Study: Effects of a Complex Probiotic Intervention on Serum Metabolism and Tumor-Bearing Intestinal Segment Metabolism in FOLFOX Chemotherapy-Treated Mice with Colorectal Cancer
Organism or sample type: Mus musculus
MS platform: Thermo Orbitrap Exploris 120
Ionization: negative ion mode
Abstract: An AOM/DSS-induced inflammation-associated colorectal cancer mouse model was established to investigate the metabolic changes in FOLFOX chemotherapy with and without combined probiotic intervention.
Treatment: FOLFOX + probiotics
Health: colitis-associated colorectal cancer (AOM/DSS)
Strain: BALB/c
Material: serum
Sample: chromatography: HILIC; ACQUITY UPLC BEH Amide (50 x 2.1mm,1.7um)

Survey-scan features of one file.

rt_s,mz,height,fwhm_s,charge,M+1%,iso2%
188,628.824,2.5e4,6,-,-,-
188,215.032,2.3e4,9,-,-,-
188,256.049,2.1e4,3,-,-,-
189,196.072,7.6e5,3,-,-,-
189,146.965,3.5e5,3,-,-,-
189,572.858,5.1e4,12,-,-,-
189,474.882,4.4e4,10,-,-,-
189,575.833,2.7e4,7,-,-,-
189,201.012,2.3e4,5,-,-,-
189,318.863,2.2e4,9,-,-,-
190,242.051,8.4e4,8,-,-,-
190,360.105,3.0e4,4,-,-,-
190,88.040,4.0e5,3,-,-,-
190,131.046,2.4e5,2,-,-,-
190,173.056,1.7e5,3,-,-,-
190,230.114,5.0e4,6,-,-,-
190,182.057,3.9e4,4,-,-,-
190,314.064,3.0e4,8,-,-,-
190,425.123,2.4e4,5,-,-,-
191,341.083,3.9e5,7,1,12,3
191,244.118,1.0e5,2,-,-,-
191,325.088,7.5e4,9,-,-,-
191,398.122,2.5e4,10,-,-,-
192,146.965,8.0e5,5,-,-,-
192,243.123,3.5e5,3,1,14,-
192,102.056,2.2e5,3,-,-,-
192,225.076,1.8e5,2,-,-,-
192,236.004,4.7e4,10,-,-,-
192,437.073,4.7e4,4,-,-,-
192,376.905,4.5e4,12,-,-,-
192,334.895,3.5e4,10,-,-,-
192,236.918,2.2e4,10,-,-,-
193,213.113,2.3e5,3,-,-,-
193,254.015,9.7e4,8,-,-,-
193,165.019,4.0e4,12,-,-,-
193,278.928,3.9e4,11,-,-,-
193,632.871,2.1e4,9,-,-,-
194,199.097,9.6e5,3,1,11,-
194,241.107,1.6e5,3,-,-,-
194,307.083,1.0e5,4,-,-,-
194,153.092,3.2e4,3,-,-,-
194,379.880,2.7e4,9,-,-,-
194,306.087,2.6e4,4,-,-,-
194,556.885,2.2e4,8,-,-,-
194,167.020,6.8e4,7,-,-,-
194,219.977,2.3e4,6,-,-,-
195,201.113,2.2e5,4,1,10,-
196,524.938,4.1e4,2,-,-,-
197,103.040,1.2e6,3,-,-,-
197,450.978,8.8e5,3,-,-,-
197,363.072,7.9e5,3,-,-,-
198,127.001,1.2e6,9,-,-,-
198,171.027,1.1e6,8,-,-,-
198,402.998,7.0e5,8,-,-,-
198,337.234,3.1e5,3,-,-,-
199,698.997,1.8e6,6,-,-,-
199,1173.474,1.1e6,5,-,-,-
199,567.004,8.9e5,8,-,-,-
199,619.017,8.7e5,7,-,-,-
199,792.981,8.6e5,7,-,-,-
199,291.006,8.5e5,8,-,-,-
199,485.001,8.1e5,7,-,-,-
199,942.993,8.1e5,7,-,-,-
199,649.007,7.4e5,6,-,-,-
199,116.972,3.6e5,7,-,-,-
199,553.010,2.5e5,7,-,-,-
199,70.449,1.8e6,4,-,-,-
199,1190.513,1.8e6,4,2,90,-
199,537.014,1.4e6,7,-,-,-
199,576.996,1.1e6,7,-,-,-
199,115.895,7.0e5,3,-,-,-
199,604.013,6.7e5,7,-,-,-
199,99.003,6.2e5,3,-,-,-
199,88.671,5.7e5,4,-,-,-
199,102.227,5.3e5,3,-,-,-
199,783.022,5.0e5,5,-,-,-
199,483.043,4.9e5,5,-,-,-
199,86.667,4.7e5,4,-,-,-
199,155.032,4.4e5,7,-,-,-
199,112.670,4.2e5,3,-,-,-
199,80.780,4.0e5,3,-,-,-
199,76.256,3.6e5,6,-,-,-
199,565.045,3.6e5,7,-,-,-
199,772.990,3.3e5,5,-,-,-
199,70.560,3.0e5,5,-,-,-
199,362.980,3.0e5,4,-,-,-
200,1079.489,2.1e6,5,-,-,-
200,455.011,1.7e6,6,-,-,-
200,97.672,1.6e6,4,-,-,-
200,756.538,1.5e6,3,2,59,-
200,79.560,1.3e6,4,-,-,-
200,100.334,9.6e5,5,-,-,-
200,1133.371,8.6e5,3,-,-,-
200,1168.694,7.2e5,3,-,-,-
200,94.447,6.2e5,3,-,-,-
200,401.040,5.9e5,5,-,-,-
200,908.016,5.7e5,3,-,-,-
200,417.035,5.5e5,6,-,-,-
200,103.558,5.4e5,3,-,-,-
200,85.335,5.3e5,4,-,-,-
